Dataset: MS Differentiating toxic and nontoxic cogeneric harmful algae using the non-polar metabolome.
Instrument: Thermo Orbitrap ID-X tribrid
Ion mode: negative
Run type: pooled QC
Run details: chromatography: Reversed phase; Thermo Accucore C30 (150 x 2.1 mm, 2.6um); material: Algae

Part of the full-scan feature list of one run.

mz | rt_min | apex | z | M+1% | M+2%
1089.504 | 5.31 | 1.2e5 | - | - | -
773.499 | 5.32 | 9.2e4 | - | - | -
1931.049 | 5.32 | 9.0e4 | 1 | 108 | 80
1725.109 | 5.34 | 4.0e5 | 1 | 118 | 90
1024.517 | 5.34 | 1.6e5 | 1 | 52 | -
1090.508 | 5.34 | 9.6e4 | - | - | -
884.564 | 5.35 | 3.1e5 | 1 | 57 | -
705.512 | 5.36 | 1.8e5 | 1 | 58 | -
1517.058 | 5.36 | 1.6e5 | 1 | 91 | 96
1069.666 | 5.36 | 1.4e5 | 1 | 69 | -
676.513 | 5.36 | 1.3e5 | - | - | -
1697.086 | 5.36 | 1.2e5 | 1 | 65 | -
722.503 | 5.36 | 1.1e5 | - | - | -
1479.043 | 5.37 | 2.0e5 | 1 | 84 | -
1878.055 | 5.37 | 1.3e5 | - | - | -
801.565 | 5.37 | 9.0e4 | - | - | -
1354.006 | 5.37 | 3.6e5 | 1 | 109 | 62
621.582 | 5.37 | 1.6e5 | 1 | 33 | -
787.552 | 5.37 | 1.4e5 | 1 | 60 | -
598.497 | 5.37 | 1.0e5 | - | - | -
831.559 | 5.37 | 9.7e4 | - | - | -
560.481 | 5.37 | 8.7e4 | - | - | -
900.658 | 5.38 | 5.0e5 | 1 | 65 | 22
800.626 | 5.38 | 3.3e5 | - | - | -
775.558 | 5.38 | 3.2e5 | 1 | 41 | -
1879.056 | 5.38 | 2.6e5 | 1 | 109 | 59
694.563 | 5.38 | 2.0e5 | 1 | 42 | -
667.515 | 5.38 | 1.9e5 | 1 | 46 | -
591.572 | 5.38 | 1.8e5 | 1 | 46 | -
1380.004 | 5.38 | 1.5e5 | 1 | 117 | -
605.587 | 5.38 | 1.4e5 | - | - | -
1353.009 | 5.38 | 1.3e5 | - | - | -
712.506 | 5.38 | 1.1e5 | - | - | -
1741.102 | 5.38 | 1.1e5 | 1 | 71 | -
799.482 | 5.39 | 4.2e5 | 1 | 49 | -
905.652 | 5.39 | 3.6e5 | 1 | 57 | -
481.427 | 5.39 | 3.5e5 | - | - | -
929.493 | 5.39 | 1.3e5 | 1 | 89 | -
635.598 | 5.39 | 1.3e5 | 1 | 46 | -
719.656 | 5.39 | 1.2e5 | - | - | -
1121.935 | 5.39 | 1.2e5 | 1 | 97 | -
694.524 | 5.39 | 8.6e4 | - | - | -
796.503 | 5.40 | 2.4e5 | - | - | -
1059.493 | 5.40 | 1.6e5 | 1 | 73 | -
616.507 | 5.40 | 1.4e5 | - | - | -
981.523 | 5.40 | 1.3e5 | - | - | -
779.725 | 5.40 | 1.1e5 | - | - | -
691.515 | 5.40 | 1.0e5 | - | - | -
705.640 | 5.40 | 9.0e4 | - | - | -
991.505 | 5.41 | 4.1e5 | 1 | 76 | 24
1083.501 | 5.41 | 1.6e5 | 1 | 78 | -
801.629 | 5.41 | 1.6e5 | - | - | -
507.443 | 5.41 | 1.3e5 | - | - | -
1013.514 | 5.41 | 1.2e5 | 1 | 57 | -
255.233 | 5.41 | 1.1e5 | - | - | -
1405.952 | 5.41 | 9.2e4 | 1 | 87 | -
319.002 | 5.41 | 8.6e4 | - | - | -
869.561 | 5.42 | 5.1e5 | 1 | 55 | -
827.589 | 5.42 | 5.0e5 | 1 | 55 | 14
1894.049 | 5.42 | 3.9e5 | 1 | 160 | -
173.435 | 5.42 | 1.9e5 | - | - | -
1275.889 | 5.42 | 1.8e5 | - | - | -
159.975 | 5.42 | 1.7e5 | - | - | -
1007.865 | 5.42 | 1.4e5 | 1 | 78 | -
915.551 | 5.42 | 1.3e5 | - | - | -
1849.046 | 5.42 | 1.2e5 | 1 | 56 | 77
482.430 | 5.42 | 1.0e5 | - | - | -
413.005 | 5.42 | 9.5e4 | - | - | -
947.678 | 5.42 | 9.3e4 | 1 | 85 | -
959.496 | 5.43 | 3.8e5 | 1 | 67 | 25
1352.029 | 5.43 | 2.0e5 | 1 | 130 | 48
170.833 | 5.43 | 1.4e5 | - | - | -
924.517 | 5.43 | 1.3e5 | 1 | 37 | -
923.512 | 5.43 | 1.2e5 | - | - | -
865.485 | 5.43 | 1.2e5 | - | - | -
818.564 | 5.43 | 1.2e5 | 1 | 50 | -
1608.052 | 5.43 | 1.1e5 | - | - | -
897.662 | 5.43 | 8.9e4 | - | - | -
1294.889 | 5.44 | 4.7e5 | 1 | 44 | 12
982.526 | 5.44 | 9.6e4 | - | - | -
971.665 | 5.44 | 9.0e4 | - | - | -
995.663 | 5.44 | 8.9e4 | 1 | 59 | -
691.599 | 5.45 | 4.3e5 | 1 | 47 | 12
791.545 | 5.45 | 3.8e5 | 1 | 48 | 37
1276.892 | 5.45 | 1.3e5 | - | - | -
168.836 | 5.45 | 9.2e4 | - | - | -
913.534 | 5.46 | 4.6e5 | 1 | 64 | 15
1635.070 | 5.46 | 2.3e5 | - | - | -
1041.582 | 5.46 | 2.1e5 | 1 | 85 | 27
1609.057 | 5.46 | 9.4e4 | - | - | -
717.615 | 5.47 | 4.0e5 | 1 | 44 | 13
467.284 | 5.47 | 2.8e5 | - | - | -
858.595 | 5.47 | 1.7e5 | 1 | 41 | -
1380.022 | 5.47 | 1.6e5 | 1 | 93 | 69
1305.900 | 5.47 | 1.5e5 | 1 | 87 | 45
707.656 | 5.47 | 9.8e4 | 1 | 72 | -
1378.044 | 5.48 | 2.9e5 | 1 | 78 | 38
1033.881 | 5.48 | 2.2e5 | 1 | 102 | 33
367.358 | 5.48 | 1.7e5 | - | - | -
1634.067 | 5.48 | 1.3e5 | - | - | -
887.626 | 5.48 | 1.1e5 | - | - | -
758.537 | 5.48 | 1.0e5 | - | - | -
825.498 | 5.49 | 3.8e5 | 1 | 46 | 18
239.060 | 5.49 | 2.0e5 | - | - | -
1618.036 | 5.49 | 1.6e5 | 1 | 81 | 69
761.605 | 5.49 | 9.8e4 | - | - | -
418.996 | 5.49 | 9.3e4 | - | - | -
537.490 | 5.49 | 8.9e4 | - | - | -
577.520 | 5.49 | 8.7e4 | - | - | -
633.557 | 5.49 | 2.8e5 | 1 | 47 | -
1273.874 | 5.49 | 2.5e5 | 1 | 111 | -
1406.036 | 5.49 | 2.1e5 | 1 | 79 | 45
827.539 | 5.51 | 3.0e5 | 1 | 68 | 32
823.515 | 5.51 | 2.5e5 | 1 | 51 | -
880.578 | 5.51 | 1.6e5 | - | - | -
223.029 | 5.51 | 1.1e5 | - | - | -
248.961 | 5.52 | 2.9e5 | - | - | -
951.545 | 5.52 | 1.3e5 | - | - | -
595.541 | 5.53 | 1.1e5 | - | - | -
593.082 | 5.53 | 9.5e4 | - | - | -
336.993 | 5.53 | 9.1e4 | - | - | -
313.079 | 5.54 | 1.6e5 | - | - | -
952.548 | 5.56 | 2.1e5 | 1 | 56 | -
799.582 | 5.56 | 8.8e4 | 1 | 65 | -
345.104 | 5.57 | 1.8e5 | - | - | -
884.564 | 5.58 | 4.4e5 | 1 | 61 | 20
694.563 | 5.58 | 1.5e5 | - | - | -
719.594 | 5.58 | 1.4e5 | 1 | 41 | -
226.995 | 5.58 | 1.1e5 | - | - | -
1035.532 | 5.58 | 1.0e5 | 1 | 70 | -
697.468 | 5.59 | 4.6e5 | 1 | 38 | -
1009.555 | 5.59 | 1.6e5 | 1 | 65 | -
691.500 | 5.60 | 3.9e5 | 1 | 43 | -
789.565 | 5.60 | 3.2e5 | 1 | 46 | -
1180.944 | 5.60 | 1.4e5 | - | - | -
1152.946 | 5.60 | 1.3e5 | - | - | -
696.471 | 5.60 | 1.0e5 | - | - | -
401.005 | 5.60 | 8.8e4 | - | - | -
1153.943 | 5.61 | 4.7e5 | 1 | 71 | 31
745.610 | 5.61 | 1.5e5 | 1 | 60 | -
645.495 | 5.61 | 1.3e5 | 1 | 31 | -
1179.942 | 5.61 | 1.1e5 | - | - | -
1018.513 | 5.62 | 2.8e5 | 1 | 74 | 25
787.594 | 5.62 | 2.1e5 | 1 | 53 | -
585.473 | 5.62 | 1.2e5 | - | - | -
1178.962 | 5.62 | 9.7e4 | - | - | -
1179.958 | 5.63 | 2.6e5 | 1 | 77 | 35
1088.664 | 5.63 | 1.9e5 | 1 | 71 | -
942.660 | 5.64 | 2.3e5 | 1 | 54 | 25
535.474 | 5.64 | 1.1e5 | - | - | -
1929.370 | 5.64 | 9.4e4 | 1 | 65 | -
1006.003 | 5.65 | 4.2e5 | 1 | 55 | 22
1860.380 | 5.65 | 2.5e5 | 1 | 120 | 74
1121.695 | 5.65 | 1.6e5 | 1 | 72 | 41
805.620 | 5.65 | 1.6e5 | 1 | 49 | -
610.541 | 5.65 | 1.0e5 | 1 | 52 | -
970.563 | 5.65 | 9.1e4 | - | - | -
611.489 | 5.66 | 2.9e5 | 1 | 52 | -
1231.974 | 5.66 | 1.5e5 | 1 | 83 | -
981.524 | 5.66 | 1.3e5 | - | - | -
733.672 | 5.66 | 9.0e4 | 1 | 51 | -
1205.974 | 5.67 | 3.1e5 | 1 | 82 | 44
293.176 | 5.68 | 2.7e5 | - | - | -
593.487 | 5.68 | 1.4e5 | 1 | 59 | -
745.578 | 5.68 | 1.3e5 | - | - | -
737.536 | 5.68 | 1.1e5 | - | - | -
759.626 | 5.68 | 9.6e4 | - | - | -
847.646 | 5.68 | 9.5e4 | 1 | 54 | -
515.472 | 5.69 | 2.8e5 | 1 | 35 | 33
387.097 | 5.69 | 1.8e5 | - | - | -
895.507 | 5.69 | 1.6e5 | - | - | -
781.543 | 5.69 | 1.0e5 | - | - | -
708.578 | 5.69 | 9.2e4 | - | - | -
1045.666 | 5.70 | 4.5e5 | 1 | 78 | -
314.078 | 5.70 | 2.2e5 | - | - | -
240.060 | 5.70 | 1.7e5 | - | - | -
691.599 | 5.70 | 1.7e5 | 1 | 49 | -
639.477 | 5.70 | 1.6e5 | 1 | 49 | -
951.235 | 5.70 | 1.3e5 | - | - | -
542.492 | 5.70 | 9.7e4 | - | - | -
1025.253 | 5.70 | 9.7e4 | 1 | 76 | 71
679.057 | 5.70 | 9.2e4 | - | - | -
703.661 | 5.70 | 8.6e4 | - | - | -
565.405 | 5.71 | 1.6e5 | 1 | 27 | -
173.435 | 5.71 | 1.5e5 | - | - | -
595.541 | 5.71 | 1.4e5 | 1 | 57 | -
297.047 | 5.71 | 1.4e5 | - | - | -
591.404 | 5.71 | 1.4e5 | - | - | -
952.236 | 5.71 | 1.3e5 | 1 | 52 | 41
751.584 | 5.71 | 1.1e5 | 1 | 44 | -
224.028 | 5.71 | 1.0e5 | - | - | -
1239.281 | 5.72 | 5.1e5 | 1 | 72 | 46
777.600 | 5.72 | 4.1e5 | 1 | 60 | 19
663.630 | 5.72 | 2.1e5 | 1 | 48 | -
248.961 | 5.72 | 1.7e5 | - | - | -
1264.299 | 5.72 | 1.6e5 | 1 | 92 | 105
1273.307 | 5.72 | 1.2e5 | 1 | 62 | -
564.408 | 5.72 | 9.2e4 | - | - | -
1276.302 | 5.72 | 9.1e4 | - | - | -
1237.283 | 5.73 | 3.7e5 | 1 | 97 | -
767.571 | 5.73 | 1.3e5 | - | - | -
815.589 | 5.73 | 1.2e5 | 1 | 65 | -
1717.146 | 5.73 | 9.0e4 | - | - | -
723.484 | 5.74 | 1.3e5 | - | - | -
1361.288 | 5.74 | 4.7e5 | 1 | 134 | -
1832.050 | 5.74 | 3.5e5 | 1 | 136 | -
891.578 | 5.74 | 1.1e5 | - | - | -
705.512 | 5.74 | 9.3e4 | - | - | -
731.527 | 5.75 | 1.4e5 | - | - | -
1187.503 | 5.75 | 9.5e4 | - | - | -
1000.530 | 5.76 | 2.8e5 | 1 | 76 | -
1095.523 | 5.76 | 1.6e5 | 1 | 72 | -
1990.067 | 5.76 | 1.3e5 | 1 | 90 | 96
1896.083 | 5.76 | 9.5e4 | 1 | 180 | -
799.515 | 5.76 | 9.1e4 | - | - | -
841.605 | 5.77 | 2.5e5 | - | - | -
628.552 | 5.77 | 1.4e5 | 1 | 44 | -
961.496 | 5.77 | 1.2e5 | 1 | 55 | -
1231.718 | 5.77 | 9.9e4 | 1 | 71 | -
1119.515 | 5.78 | 3.2e5 | 1 | 72 | -
705.579 | 5.78 | 2.9e5 | 1 | 43 | -
1133.531 | 5.78 | 1.1e5 | 1 | 59 | -
1058.506 | 5.78 | 9.6e4 | - | - | -
218.989 | 5.78 | 9.3e4 | - | - | -
1115.540 | 5.79 | 1.2e5 | 1 | 73 | -
1080.557 | 5.79 | 1.1e5 | 1 | 76 | -
1038.546 | 5.79 | 9.3e4 | - | - | -
1083.534 | 5.80 | 1.1e5 | 1 | 91 | -
757.543 | 5.80 | 9.8e4 | 1 | 36 | -
842.608 | 5.81 | 1.1e5 | - | - | -
778.560 | 5.81 | 9.0e4 | - | - | -
724.519 | 5.82 | 5.1e5 | 1 | 44 | 11
988.710 | 5.82 | 1.8e5 | 1 | 74 | -
678.529 | 5.83 | 5.0e5 | 1 | 47 | -
600.512 | 5.83 | 2.0e5 | 1 | 36 | 36
1549.083 | 5.83 | 1.6e5 | 1 | 113 | 97
749.605 | 5.84 | 1.3e5 | 1 | 77 | -
825.604 | 5.84 | 9.4e4 | 1 | 49 | -
970.527 | 5.84 | 8.8e4 | - | - | -
799.582 | 5.84 | 8.6e4 | - | - | -
804.576 | 5.85 | 4.0e5 | 1 | 54 | -
967.509 | 5.86 | 2.8e5 | 1 | 82 | -
921.503 | 5.86 | 1.6e5 | 1 | 79 | -
775.621 | 5.86 | 1.3e5 | 1 | 41 | -
173.436 | 5.86 | 1.1e5 | - | - | -
551.517 | 5.86 | 2.3e5 | 1 | 32 | -
748.503 | 5.86 | 1.6e5 | - | - | -
1576.048 | 5.86 | 1.4e5 | 1 | 99 | 60
789.565 | 5.86 | 1.0e5 | 1 | 69 | -
1294.298 | 5.86 | 1.0e5 | 1 | 78 | 53
680.515 | 5.87 | 4.8e5 | - | - | -
682.562 | 5.87 | 4.6e5 | 1 | 35 | -
1258.005 | 5.87 | 3.3e5 | 1 | 87 | 31
248.961 | 5.88 | 3.6e5 | - | - | -
827.589 | 5.88 | 1.0e5 | 1 | 46 | -
750.550 | 5.88 | 9.4e4 | 1 | 55 | -
159.975 | 5.89 | 1.5e5 | - | - | -
397.889 | 5.89 | 9.8e4 | - | - | -
515.016 | 5.89 | 9.2e4 | - | - | -
1123.710 | 5.90 | 9.0e4 | 1 | 104 | -
838.307 | 5.91 | 2.9e5 | 1 | 37 | -
777.600 | 5.91 | 8.8e4 | - | - | -
830.592 | 5.92 | 2.5e5 | 1 | 38 | -
707.527 | 5.93 | 2.3e5 | 1 | 43 | -
345.104 | 5.93 | 1.6e5 | - | - | -
1346.749 | 5.94 | 2.8e5 | 1 | 77 | 48
316.948 | 5.94 | 9.6e4 | - | - | -
883.523 | 5.94 | 9.0e4 | 1 | 87 | -
1382.750 | 5.95 | 1.3e5 | 1 | 87 | 39
775.515 | 5.95 | 1.2e5 | 1 | 40 | -
1368.732 | 5.95 | 1.2e5 | 1 | 87 | -
368.999 | 5.95 | 8.8e4 | - | - | -
977.490 | 5.96 | 9.5e4 | 1 | 84 | -
997.555 | 5.97 | 1.5e5 | 1 | 95 | -
709.562 | 5.97 | 1.2e5 | 1 | 37 | -
351.008 | 5.98 | 9.2e4 | - | - | -
633.619 | 5.99 | 2.4e5 | 1 | 47 | -
1255.702 | 5.99 | 2.0e5 | 1 | 80 | 33
817.657 | 5.99 | 1.5e5 | 1 | 67 | -
627.346 | 6.00 | 1.0e5 | 2 | 63 | -
731.528 | 6.00 | 1.0e5 | - | - | -
1145.731 | 6.00 | 9.7e4 | 1 | 84 | -
547.022 | 6.00 | 8.8e4 | - | - | -
785.536 | 6.03 | 2.1e5 | 1 | 49 | -
1063.564 | 6.03 | 1.6e5 | 1 | 81 | 31
998.577 | 6.03 | 1.6e5 | 1 | 33 | -
667.515 | 6.03 | 1.5e5 | 1 | 53 | -
717.548 | 6.04 | 5.2e5 | 1 | 42 | -
716.552 | 6.04 | 1.6e5 | - | - | -
1375.301 | 6.05 | 1.2e5 | 1 | 129 | 106
593.082 | 6.06 | 9.1e4 | - | - | -
1147.713 | 6.09 | 3.5e5 | 1 | 72 | 30
719.594 | 6.09 | 2.5e5 | 1 | 51 | -
212.911 | 6.09 | 9.4e4 | - | - | -
299.099 | 6.10 | 3.0e5 | - | - | -
259.002 | 6.10 | 1.5e5 | - | - | -
239.060 | 6.10 | 1.3e5 | - | - | -
791.616 | 6.10 | 1.2e5 | - | - | -
945.647 | 6.10 | 1.0e5 | - | - | -
241.011 | 6.10 | 1.0e5 | - | - | -
218.989 | 6.10 | 8.9e4 | - | - | -
469.030 | 6.11 | 1.3e5 | - | - | -
313.079 | 6.11 | 1.3e5 | - | - | -
165.041 | 6.11 | 1.1e5 | - | - | -
401.005 | 6.11 | 9.0e4 | - | - | -
681.512 | 6.11 | 4.8e5 | 1 | 37 | -
433.012 | 6.11 | 9.4e4 | - | - | -
384.935 | 6.11 | 9.3e4 | - | - | -
654.500 | 6.11 | 9.0e4 | - | - | -
655.496 | 6.12 | 3.5e5 | 1 | 45 | -
693.531 | 6.12 | 2.7e5 | 1 | 54 | -
883.667 | 6.12 | 2.6e5 | 1 | 53 | 18
638.553 | 6.12 | 1.9e5 | 1 | 34 | 46
762.548 | 6.12 | 1.0e5 | - | - | -
629.547 | 6.13 | 2.4e5 | 1 | 56 | -
1181.120 | 6.13 | 2.1e5 | - | - | -
1180.117 | 6.13 | 1.5e5 | - | - | -
566.551 | 6.13 | 1.4e5 | 1 | 50 | -
946.650 | 6.13 | 8.7e4 | - | - | -
724.539 | 6.14 | 1.7e5 | 1 | 29 | -
723.484 | 6.15 | 2.0e5 | 1 | 34 | -
1018.512 | 6.15 | 1.6e5 | 1 | 73 | -
677.545 | 6.16 | 1.4e5 | - | - | -
898.580 | 6.16 | 1.4e5 | - | - | -
599.528 | 6.16 | 1.0e5 | - | - | -
818.592 | 6.17 | 4.4e5 | 1 | 56 | -
1431.879 | 6.17 | 2.5e5 | 1 | 90 | 46
1148.550 | 6.17 | 2.0e5 | - | - | -
749.499 | 6.17 | 1.7e5 | 1 | 52 | -
1962.148 | 6.18 | 1.4e5 | 1 | 150 | -
707.527 | 6.18 | 1.3e5 | - | - | -
1111.564 | 6.18 | 1.3e5 | - | - | -
1064.567 | 6.18 | 1.1e5 | - | - | -
1265.672 | 6.18 | 9.3e4 | - | - | -
696.578 | 6.19 | 5.2e5 | 1 | 37 | 12
1576.132 | 6.19 | 2.3e5 | 1 | 107 | 70
997.583 | 6.19 | 2.2e5 | - | - | -
173.435 | 6.19 | 1.6e5 | - | - | -
764.566 | 6.19 | 1.4e5 | 1 | 47 | -
1108.588 | 6.19 | 1.1e5 | 1 | 89 | -
1259.749 | 6.19 | 9.8e4 | 1 | 95 | -
1396.766 | 6.20 | 4.4e5 | 1 | 88 | 42
1001.543 | 6.20 | 4.1e5 | 1 | 77 | 34
1082.560 | 6.20 | 3.6e5 | 1 | 43 | -
1147.546 | 6.20 | 2.8e5 | - | - | -
810.556 | 6.20 | 2.0e5 | 1 | 67 | -
723.535 | 6.20 | 1.9e5 | - | - | -
1028.561 | 6.20 | 1.8e5 | 1 | 82 | 32
1162.565 | 6.20 | 1.2e5 | - | - | -
1334.750 | 6.20 | 1.1e5 | 1 | 103 | 46
1123.554 | 6.20 | 1.1e5 | - | - | -
1143.572 | 6.20 | 1.0e5 | 1 | 74 | -
1418.747 | 6.21 | 1.4e5 | 1 | 106 | -
1149.552 | 6.21 | 1.2e5 | - | - | -
1161.562 | 6.21 | 1.0e5 | - | - | -
1266.674 | 6.21 | 9.4e4 | 1 | 66 | -
775.515 | 6.21 | 9.1e4 | - | - | -
1664.155 | 6.21 | 9.1e4 | - | - | -
1074.713 | 6.21 | 8.7e4 | - | - | -
194.989 | 6.21 | 8.6e4 | - | - | -
933.683 | 6.22 | 3.6e5 | 1 | 65 | 24
1215.535 | 6.22 | 9.9e4 | 1 | 47 | -
1097.731 | 6.22 | 9.8e4 | 1 | 81 | -
927.549 | 6.22 | 9.5e4 | - | - | -
1338.319 | 6.23 | 1.6e5 | 1 | 111 | 79
1313.300 | 6.23 | 4.2e5 | 1 | 79 | 52
954.705 | 6.23 | 2.5e5 | 1 | 62 | -
959.699 | 6.23 | 1.6e5 | 1 | 47 | -
226.995 | 6.23 | 1.2e5 | - | - | -
935.519 | 6.24 | 2.9e5 | 1 | 70 | 22
1266.794 | 6.24 | 1.9e5 | 1 | 72 | -
239.060 | 6.25 | 5.2e5 | - | - | -
165.041 | 6.25 | 4.5e5 | - | - | -
1014.726 | 6.25 | 3.1e5 | 1 | 51 | 20
1311.302 | 6.25 | 2.7e5 | 1 | 115 | -
881.508 | 6.25 | 2.7e5 | 1 | 64 | 23
314.078 | 6.25 | 1.2e5 | - | - | -
387.097 | 6.25 | 1.2e5 | - | - | -
1025.254 | 6.25 | 1.1e5 | 1 | 98 | -
240.060 | 6.25 | 1.0e5 | - | - | -
313.079 | 6.26 | 5.7e5 | - | - | -
223.029 | 6.26 | 3.3e5 | - | - | -
1347.326 | 6.26 | 1.5e5 | 1 | 122 | -
563.032 | 6.27 | 8.8e4 | - | - | -
996.676 | 6.28 | 2.3e5 | 1 | 60 | 26
308.998 | 6.29 | 1.6e5 | - | - | -
1955.065 | 6.29 | 1.3e5 | - | - | -
1007.488 | 6.30 | 1.1e5 | - | - | -
1101.468 | 6.32 | 3.0e5 | 1 | 81 | 38
992.488 | 6.32 | 2.8e5 | 1 | 39 | -
1071.473 | 6.32 | 2.0e5 | 1 | 46 | 33
1656.030 | 6.32 | 1.8e5 | 1 | 100 | 81
1945.978 | 6.32 | 1.3e5 | 1 | 137 | -
791.616 | 6.33 | 9.3e4 | - | - | -
977.462 | 6.34 | 1.5e5 | 1 | 79 | 68
827.514 | 6.34 | 1.4e5 | 1 | 61 | -
824.535 | 6.34 | 1.4e5 | - | - | -
1367.317 | 6.34 | 1.2e5 | 1 | 99 | 86
825.531 | 6.35 | 3.6e5 | 1 | 59 | 18
756.547 | 6.35 | 1.8e5 | - | - | -
